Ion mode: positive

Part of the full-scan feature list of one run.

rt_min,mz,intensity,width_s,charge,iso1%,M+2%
17.59,656.572,1.1e2,5,-,-,-
17.59,627.557,7.6e1,6,-,-,-
17.59,433.348,6.9e1,5,-,-,-
17.59,514.423,5.9e1,6,-,-,-
17.59,336.291,4.0e1,5,-,-,-
17.60,459.346,1.2e2,5,-,-,-
17.60,537.514,1.1e2,7,-,-,-
17.60,714.631,8.6e1,4,-,-,-
17.60,514.432,7.7e1,12,-,-,-
17.60,502.428,7.7e1,10,-,-,-
17.60,516.444,7.4e1,14,-,-,-
17.60,436.392,5.7e1,6,-,-,-
17.60,741.624,4.4e1,4,-,-,-
17.60,999.307,3.9e1,3,-,-,-
17.61,558.486,1.2e2,5,-,-,-
17.61,464.419,1.0e2,4,-,-,-
17.61,551.524,1.0e2,4,-,-,-
17.61,102.089,6.3e1,9,-,-,-
17.61,232.018,5.8e1,5,-,-,-
17.61,145.988,5.8e1,8,-,-,-
17.61,748.598,4.2e1,4,-,-,-
17.61,694.701,3.6e1,5,-,-,-
17.61,582.592,1.2e2,4,-,-,-
17.61,478.436,1.1e2,26,-,-,-
17.61,535.491,1.1e2,3,-,-,-
17.61,674.644,1.0e2,5,-,-,-
17.61,659.531,7.8e1,4,-,-,-
17.61,417.313,7.0e1,6,-,-,-
17.61,359.244,5.9e1,17,-,-,-
17.61,645.624,5.0e1,7,-,-,-
17.61,331.210,4.4e1,5,-,-,-
17.62,443.339,1.1e2,22,-,-,-
17.62,217.107,1.1e2,36,-,-,-
17.62,313.237,9.8e1,12,-,-,-
17.62,490.431,8.7e1,3,-,-,-
17.62,399.312,8.3e1,11,-,-,-
17.62,663.474,7.3e1,6,-,-,-
17.62,731.604,5.3e1,5,-,-,-
17.62,621.425,5.2e1,6,-,-,-
17.62,637.650,4.9e1,2,-,-,-
